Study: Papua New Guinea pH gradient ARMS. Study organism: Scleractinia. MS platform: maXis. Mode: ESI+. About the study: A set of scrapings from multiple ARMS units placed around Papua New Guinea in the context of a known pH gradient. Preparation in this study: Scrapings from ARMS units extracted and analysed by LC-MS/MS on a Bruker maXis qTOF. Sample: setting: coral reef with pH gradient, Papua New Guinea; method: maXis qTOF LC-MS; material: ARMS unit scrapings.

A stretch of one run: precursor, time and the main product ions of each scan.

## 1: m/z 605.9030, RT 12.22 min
mass=129.9845;height=48
mass=132.9836;height=19
mass=200.9495;height=100
mass=226.9493;height=71
mass=243.9456;height=20
mass=265.9596;height=77
mass=266.9791;height=17
mass=336.9250;height=16
mass=337.1152;height=22
mass=338.9191;height=16
mass=362.9203;height=20
mass=366.2003;height=17
mass=399.3192;height=16
mass=511.9222;height=17

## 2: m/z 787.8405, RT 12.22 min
mass=158.9618;height=39
mass=200.9562;height=22
mass=226.9487;height=83
mass=242.9244;height=49
mass=283.0369;height=27
mass=294.9394;height=32
mass=362.9182;height=100
mass=379.9125;height=26
mass=380.8969;height=37
mass=430.9032;height=68
mass=446.8946;height=32
mass=522.5905;height=23
mass=558.5289;height=25
mass=605.9256;height=23

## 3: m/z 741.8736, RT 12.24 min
mass=106.9518;height=19
mass=158.9617;height=36
mass=200.9556;height=20
mass=226.9504;height=100
mass=227.9531;height=17
mass=265.9614;height=54
mass=294.9365;height=25
mass=336.9266;height=35
mass=337.0293;height=21
mass=362.9243;height=25
mass=472.9067;height=24
mass=498.9043;height=34
mass=566.8773;height=18
mass=579.9265;height=17

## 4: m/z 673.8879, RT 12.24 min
mass=158.9635;height=57
mass=200.9530;height=55
mass=226.9499;height=97
mass=226.9793;height=20
mass=265.9592;height=100
mass=333.0296;height=22
mass=336.9264;height=24
mass=336.9745;height=19
mass=352.9005;height=18
mass=362.9293;height=28
mass=401.9342;height=25
mass=430.9052;height=39
mass=469.9333;height=27
mass=492.9666;height=18

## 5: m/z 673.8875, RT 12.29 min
mass=158.9662;height=11
mass=200.9547;height=91
mass=226.9550;height=100
mass=265.9627;height=28
mass=285.1036;height=13
mass=336.9293;height=18
mass=362.9322;height=16
mass=363.9291;height=13
mass=378.2577;height=11
mass=401.9362;height=15
mass=430.9185;height=15
mass=443.3345;height=11
mass=516.8900;height=11
mass=612.6443;height=12

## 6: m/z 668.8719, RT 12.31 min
mass=158.9673;height=29
mass=160.9767;height=12
mass=161.0221;height=10
mass=226.9537;height=100
mass=296.0041;height=11
mass=311.2932;height=8
mass=362.9282;height=55
mass=430.9168;height=44
mass=498.9055;height=22
mass=499.9003;height=9
mass=566.8998;height=17
mass=626.5970;height=8
mass=642.1105;height=12
mass=663.8660;height=8

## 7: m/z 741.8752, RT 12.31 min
mass=129.9896;height=21
mass=158.9657;height=48
mass=200.9520;height=25
mass=226.9545;height=100
mass=227.9501;height=20
mass=265.9641;height=42
mass=336.9290;height=38
mass=362.9258;height=23
mass=363.9366;height=29
mass=401.9396;height=29
mass=404.9226;height=34
mass=430.9181;height=37
mass=472.9034;height=23
mass=498.9072;height=24

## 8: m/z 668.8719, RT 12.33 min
mass=129.9918;height=8
mass=158.9652;height=19
mass=226.9537;height=100
mass=227.9593;height=9
mass=265.9700;height=7
mass=294.9396;height=8
mass=362.9300;height=28
mass=430.9186;height=42
mass=447.9070;height=9
mass=498.9055;height=22
mass=499.9076;height=9
mass=566.8886;height=18
mass=611.5829;height=8
mass=635.9021;height=8

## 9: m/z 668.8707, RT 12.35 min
mass=136.1109;height=15
mass=158.9629;height=17
mass=160.9707;height=25
mass=226.9517;height=100
mass=294.9388;height=21
mass=362.9240;height=81
mass=363.9255;height=22
mass=430.9182;height=73
mass=464.8851;height=16
mass=498.9025;height=41
mass=566.8947;height=67
mass=567.9028;height=19
mass=599.4202;height=15
mass=634.8726;height=27

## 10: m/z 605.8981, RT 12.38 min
mass=158.9649;height=25
mass=197.9714;height=28
mass=200.9527;height=100
mass=226.9521;height=55
mass=264.9685;height=17
mass=265.9636;height=25
mass=294.9437;height=28
mass=310.9142;height=15
mass=311.9221;height=15
mass=336.9240;height=33
mass=362.9389;height=16
mass=404.9170;height=15
mass=603.3789;height=15
mass=604.3924;height=16

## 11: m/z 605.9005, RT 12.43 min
mass=130.0092;height=50
mass=158.9902;height=29
mass=172.1445;height=20
mass=198.0085;height=27
mass=200.9855;height=63
mass=223.1398;height=18
mass=226.9872;height=100
mass=266.0080;height=62
mass=266.9845;height=15
mass=277.2210;height=14
mass=298.9732;height=18
mass=336.9898;height=14
mass=447.9752;height=15
mass=502.9541;height=14

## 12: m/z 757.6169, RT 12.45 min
mass=158.9801;height=56
mass=226.9798;height=100
mass=227.9801;height=25
mass=294.9762;height=56
mass=336.9727;height=27
mass=349.0003;height=25
mass=362.9720;height=25
mass=401.9767;height=25
mass=404.9688;height=54
mass=418.9855;height=25
mass=420.9362;height=31
mass=430.9713;height=44
mass=469.9936;height=28
mass=566.9583;height=28

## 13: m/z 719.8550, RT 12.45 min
mass=90.9899;height=14
mass=158.9868;height=14
mass=188.0126;height=14
mass=226.9854;height=100
mass=243.9742;height=21
mass=294.9818;height=17
mass=362.9719;height=18
mass=364.9777;height=12
mass=378.9625;height=13
mass=401.9937;height=20
mass=430.9590;height=17
mass=447.9623;height=16
mass=470.0453;height=13
mass=498.9622;height=18

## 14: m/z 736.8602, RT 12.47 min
mass=158.9797;height=30
mass=226.9740;height=100
mass=227.9825;height=11
mass=294.9634;height=11
mass=294.9879;height=10
mass=362.9603;height=40
mass=363.9667;height=14
mass=430.9516;height=49
mass=431.9565;height=17
mass=498.9563;height=26
mass=566.9438;height=17
mass=567.9633;height=9
mass=634.9377;height=26
mass=702.9438;height=18

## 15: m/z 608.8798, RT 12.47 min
mass=129.9966;height=18
mass=158.9807;height=24
mass=200.9723;height=93
mass=226.9740;height=68
mass=265.9888;height=53
mass=268.9624;height=31
mass=271.0042;height=22
mass=294.9664;height=18
mass=295.9995;height=19
mass=336.9579;height=100
mass=362.9622;height=29
mass=404.9506;height=27
mass=430.9526;height=43
mass=472.9501;height=29

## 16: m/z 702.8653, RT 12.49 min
mass=158.9733;height=13
mass=226.9663;height=100
mass=227.9668;height=3
mass=294.9554;height=16
mass=295.9561;height=2
mass=362.9500;height=30
mass=363.9499;height=2
mass=364.9416;height=3
mass=425.1702;height=2
mass=430.9407;height=18
mass=431.9360;height=2
mass=498.9333;height=4
mass=566.9197;height=2
mass=601.5476;height=2

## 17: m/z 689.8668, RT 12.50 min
mass=158.9771;height=23
mass=216.9371;height=16
mass=226.9665;height=100
mass=352.9151;height=29
mass=401.9607;height=26
mass=406.9840;height=21
mass=420.9035;height=30
mass=430.9449;height=15
mass=469.9597;height=22
mass=472.9284;height=20
mass=488.9020;height=18
mass=540.9255;height=23
mass=676.9029;height=15
mass=687.3137;height=19

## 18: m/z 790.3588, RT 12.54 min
mass=149.0039;height=17
mass=226.9540;height=100
mass=266.9638;height=18
mass=311.9425;height=20
mass=362.9307;height=36
mass=363.9360;height=24
mass=430.9166;height=33
mass=498.9134;height=32
mass=515.8848;height=26
mass=540.8909;height=27
mass=566.8869;height=22
mass=583.8839;height=22
mass=744.8829;height=16
mass=770.8622;height=18

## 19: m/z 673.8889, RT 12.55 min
mass=129.9935;height=14
mass=158.9638;height=28
mass=174.9400;height=15
mass=200.9533;height=57
mass=226.9534;height=100
mass=243.9339;height=16
mass=265.9682;height=47
mass=294.9460;height=15
mass=336.9271;height=29
mass=362.9251;height=20
mass=401.9366;height=21
mass=515.8735;height=18
mass=647.1218;height=15
mass=670.4601;height=16

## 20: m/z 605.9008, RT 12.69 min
mass=129.9892;height=27
mass=158.9627;height=28
mass=200.9540;height=100
mass=219.9602;height=14
mass=226.9571;height=41
mass=227.9540;height=15
mass=230.0619;height=14
mass=243.9489;height=13
mass=265.9651;height=20
mass=266.9697;height=26
mass=310.9268;height=14
mass=334.9601;height=14
mass=336.9335;height=14
mass=394.9026;height=15

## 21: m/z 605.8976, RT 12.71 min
mass=129.0920;height=18
mass=129.9879;height=16
mass=197.9718;height=20
mass=200.9536;height=100
mass=226.9549;height=51
mass=232.0585;height=16
mass=265.9626;height=50
mass=267.0250;height=16
mass=268.9341;height=21
mass=294.9423;height=19
mass=363.9313;height=15
mass=373.9619;height=25
mass=393.2985;height=16
mass=558.3671;height=26

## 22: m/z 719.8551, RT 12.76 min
mass=200.9465;height=20
mass=226.9505;height=100
mass=242.9181;height=33
mass=243.9378;height=28
mass=244.9251;height=20
mass=265.9611;height=20
mass=294.9324;height=20
mass=362.9211;height=82
mass=363.9230;height=22
mass=379.9442;height=19
mass=430.9117;height=43
mass=446.8702;height=24
mass=498.8973;height=24
mass=656.1667;height=19

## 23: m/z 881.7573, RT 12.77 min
mass=158.9772;height=40
mass=200.9500;height=29
mass=265.9592;height=34
mass=266.9685;height=27
mass=336.9191;height=84
mass=362.9211;height=52
mass=404.9088;height=51
mass=406.9484;height=64
mass=470.9127;height=38
mass=472.8966;height=51
mass=474.9038;height=39
mass=540.8860;height=100
mass=608.8715;height=40
mass=770.8530;height=38

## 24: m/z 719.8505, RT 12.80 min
mass=107.9675;height=15
mass=158.9644;height=23
mass=189.0974;height=17
mass=226.9513;height=100
mass=239.9704;height=16
mass=243.9482;height=34
mass=249.1482;height=17
mass=265.9754;height=21
mass=325.1540;height=19
mass=378.8493;height=20
mass=379.9147;height=18
mass=558.0697;height=16
mass=566.8818;height=18
mass=717.5791;height=16

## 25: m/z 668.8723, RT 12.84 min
mass=158.9719;height=20
mass=165.1252;height=7
mass=175.0391;height=7
mass=226.9592;height=100
mass=278.1909;height=8
mass=294.9431;height=20
mass=362.9366;height=25
mass=430.9302;height=29
mass=432.9421;height=8
mass=463.2263;height=8
mass=498.9201;height=18
mass=566.9072;height=15
mass=634.8966;height=16
mass=650.9658;height=7

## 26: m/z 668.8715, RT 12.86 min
mass=158.9706;height=29
mass=159.0015;height=7
mass=226.9615;height=100
mass=227.9624;height=10
mass=294.9518;height=8
mass=362.9436;height=33
mass=363.9468;height=9
mass=430.9351;height=42
mass=431.9298;height=9
mass=464.9610;height=7
mass=498.9197;height=20
mass=566.9167;height=12
mass=634.9117;height=13
mass=635.8922;height=8

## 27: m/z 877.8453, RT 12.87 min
mass=200.9585;height=14
mass=226.9626;height=100
mass=227.9662;height=22
mass=336.9452;height=16
mass=349.1556;height=13
mass=364.9419;height=18
mass=401.9472;height=25
mass=404.9368;height=20
mass=430.9356;height=31
mass=447.9535;height=15
mass=469.9532;height=45
mass=498.9223;height=18
mass=537.4554;height=14
mass=537.9407;height=18

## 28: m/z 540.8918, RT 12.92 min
mass=129.9974;height=27
mass=131.0009;height=17
mass=132.9982;height=17
mass=135.0113;height=14
mass=135.0315;height=16
mass=158.9734;height=23
mass=197.9910;height=14
mass=200.9691;height=100
mass=201.9700;height=13
mass=221.9875;height=14
mass=226.9686;height=54
mass=243.9693;height=22
mass=265.9836;height=17
mass=283.1344;height=16

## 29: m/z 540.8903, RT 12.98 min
mass=130.0032;height=26
mass=135.0282;height=14
mass=150.1404;height=13
mass=158.9821;height=34
mass=159.9883;height=13
mass=173.1007;height=13
mass=199.0001;height=12
mass=200.9767;height=100
mass=226.9793;height=52
mass=242.9582;height=22
mass=265.9958;height=12
mass=336.9693;height=21
mass=407.2282;height=12
mass=498.3311;height=14

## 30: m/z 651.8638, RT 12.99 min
mass=106.9669;height=14
mass=129.9993;height=18
mass=158.9839;height=28
mass=226.9767;height=100
mass=242.9514;height=26
mass=243.9723;height=24
mass=255.9746;height=15
mass=265.9932;height=23
mass=312.9590;height=15
mass=336.9699;height=15
mass=352.9475;height=15
mass=362.9705;height=39
mass=469.9820;height=20
mass=472.9644;height=17

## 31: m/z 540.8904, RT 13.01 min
mass=130.0070;height=18
mass=158.9833;height=26
mass=160.9892;height=16
mass=198.9833;height=16
mass=200.9794;height=100
mass=201.9846;height=15
mass=226.9799;height=39
mass=227.0134;height=15
mass=228.9849;height=16
mass=235.1640;height=15
mass=243.9679;height=16
mass=295.1923;height=19
mass=311.9750;height=22
mass=316.1512;height=16

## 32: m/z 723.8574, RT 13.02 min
mass=226.9825;height=100
mass=265.9936;height=29
mass=290.1361;height=18
mass=362.9705;height=47
mass=385.2597;height=17
mass=449.1772;height=18
mass=498.9640;height=31
mass=500.9587;height=20
mass=567.9750;height=28
mass=606.9874;height=15
mass=608.9617;height=29
mass=657.4568;height=16
mass=676.9810;height=15
mass=685.5320;height=18

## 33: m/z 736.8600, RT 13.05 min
mass=158.9902;height=49
mass=226.9875;height=100
mass=242.9688;height=10
mass=259.9627;height=10
mass=266.0111;height=9
mass=362.9861;height=32
mass=394.9650;height=10
mass=430.9844;height=88
mass=432.9917;height=13
mass=498.9825;height=31
mass=566.9863;height=23
mass=634.9728;height=18
mass=702.9803;height=13
mass=703.9665;height=13

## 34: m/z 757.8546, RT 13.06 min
mass=158.9917;height=9
mass=200.9865;height=14
mass=205.0998;height=8
mass=226.9901;height=100
mass=362.9812;height=30
mass=405.9978;height=8
mass=420.9564;height=15
mass=430.9864;height=20
mass=472.9719;height=8
mass=488.9619;height=11
mass=566.9703;height=10
mass=608.9767;height=13
mass=702.9422;height=9
mass=755.5776;height=9

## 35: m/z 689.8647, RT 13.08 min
mass=158.9944;height=28
mass=200.9884;height=21
mass=226.9935;height=100
mass=336.9824;height=38
mass=404.9945;height=25
mass=420.9642;height=36
mass=430.9986;height=24
mass=431.9956;height=17
mass=472.9782;height=25
mass=540.9947;height=31
mass=566.9841;height=18
mass=608.9948;height=23
mass=609.1047;height=17
mass=676.9768;height=29

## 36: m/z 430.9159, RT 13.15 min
mass=90.9804;height=13
mass=158.0499;height=2
mass=158.9344;height=3
mass=158.9726;height=100
mass=159.9749;height=3
mass=160.9799;height=3
mass=226.9640;height=28
mass=227.9648;height=4
mass=228.9629;height=2
mass=249.2607;height=2
mass=288.2066;height=3
mass=312.3218;height=2
mass=408.0843;height=2
mass=429.1883;height=2

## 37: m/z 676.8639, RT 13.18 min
mass=158.9640;height=41
mass=200.9527;height=67
mass=201.9608;height=25
mass=226.9531;height=86
mass=294.9482;height=26
mass=336.9263;height=100
mass=362.9205;height=44
mass=404.9140;height=98
mass=405.9184;height=26
mass=430.9126;height=39
mass=472.9035;height=65
mass=474.9276;height=25
mass=498.8983;height=27
mass=540.8881;height=35

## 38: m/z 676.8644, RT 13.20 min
mass=158.9632;height=18
mass=200.9518;height=100
mass=226.9519;height=65
mass=242.9233;height=11
mass=268.9417;height=11
mass=294.9415;height=15
mass=336.9263;height=52
mass=362.9249;height=17
mass=378.9026;height=10
mass=404.9119;height=19
mass=430.9121;height=12
mass=443.8563;height=9
mass=498.8920;height=14
mass=515.8879;height=9

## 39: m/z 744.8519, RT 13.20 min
mass=158.9621;height=22
mass=200.9532;height=25
mass=226.9515;height=100
mass=242.9260;height=37
mass=244.9226;height=29
mass=336.9268;height=32
mass=362.9332;height=47
mass=378.8975;height=60
mass=404.9139;height=62
mass=430.9109;height=65
mass=472.9029;height=71
mass=498.8945;height=21
mass=540.8914;height=40
mass=608.8828;height=21

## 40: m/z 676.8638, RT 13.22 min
mass=158.9634;height=18
mass=200.9515;height=81
mass=226.9513;height=100
mass=227.9499;height=15
mass=242.9250;height=22
mass=289.9249;height=16
mass=304.8913;height=15
mass=336.9286;height=69
mass=338.9319;height=15
mass=362.9255;height=18
mass=379.9381;height=17
mass=404.9164;height=33
mass=430.9119;height=17
mass=535.7854;height=15

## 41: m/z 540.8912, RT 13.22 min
mass=153.1985;height=21
mass=158.9655;height=29
mass=165.0869;height=22
mass=200.9532;height=100
mass=220.9369;height=40
mass=226.9512;height=43
mass=226.9924;height=16
mass=227.9559;height=29
mass=242.9293;height=30
mass=288.9135;height=20
mass=288.9344;height=17
mass=382.8531;height=20
mass=402.8626;height=16
mass=424.8942;height=17

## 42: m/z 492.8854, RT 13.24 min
mass=90.9874;height=7
mass=158.9824;height=20
mass=201.9799;height=7
mass=220.9591;height=100
mass=221.9617;height=13
mass=222.9615;height=12
mass=226.9773;height=16
mass=238.9684;height=9
mass=252.9879;height=7
mass=262.9521;height=9
mass=282.9367;height=7
mass=288.9542;height=58
mass=356.9491;height=7
mass=491.3552;height=13

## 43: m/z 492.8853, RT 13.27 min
mass=158.9806;height=38
mass=166.9560;height=10
mass=193.1731;height=33
mass=218.9478;height=13
mass=220.9585;height=100
mass=221.9691;height=10
mass=222.9445;height=11
mass=278.9376;height=15
mass=288.9523;height=72
mass=304.9270;height=11
mass=350.9336;height=11
mass=378.9122;height=10
mass=394.9022;height=13
mass=412.9061;height=12

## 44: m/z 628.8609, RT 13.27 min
mass=158.9785;height=11
mass=220.9587;height=10
mass=226.9733;height=10
mass=243.9770;height=7
mass=288.9537;height=100
mass=290.9392;height=7
mass=348.9129;height=8
mass=356.9528;height=17
mass=372.9348;height=7
mass=418.9200;height=10
mass=424.9375;height=8
mass=440.9066;height=8
mass=449.9122;height=8
mass=601.8874;height=8

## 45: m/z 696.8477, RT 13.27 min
mass=90.9855;height=9
mass=200.9736;height=8
mass=220.9561;height=9
mass=226.9774;height=14
mass=242.9451;height=7
mass=272.9849;height=8
mass=288.9519;height=100
mass=289.9493;height=8
mass=363.9686;height=7
mass=424.9417;height=13
mass=430.9297;height=8
mass=483.2768;height=9
mass=486.9104;height=8
mass=492.9434;height=7

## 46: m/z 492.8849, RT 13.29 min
mass=140.1451;height=17
mass=158.9604;height=19
mass=190.9184;height=16
mass=220.9334;height=100
mass=221.9370;height=16
mass=222.9384;height=29
mass=288.9198;height=50
mass=300.9180;height=17
mass=357.1503;height=18
mass=357.9406;height=17
mass=411.1167;height=17
mass=432.8935;height=17
mass=484.8494;height=17
mass=491.3008;height=16

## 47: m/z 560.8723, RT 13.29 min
mass=158.9604;height=12
mass=214.9233;height=14
mass=220.9355;height=53
mass=243.9415;height=12
mass=288.9222;height=100
mass=290.9182;height=14
mass=304.9048;height=12
mass=326.8924;height=12
mass=327.9439;height=12
mass=350.8953;height=15
mass=362.8673;height=13
mass=365.0010;height=15
mass=418.8738;height=12
mass=426.8239;height=13

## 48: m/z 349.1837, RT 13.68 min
mass=84.8650;height=13
mass=156.9030;height=12
mass=170.9318;height=14
mass=200.0782;height=12
mass=212.1023;height=13
mass=217.9329;height=15
mass=220.9074;height=12
mass=227.0639;height=12
mass=236.9027;height=14
mass=240.8830;height=15
mass=245.8817;height=16
mass=250.9348;height=12
mass=264.9203;height=14
mass=349.1855;height=100
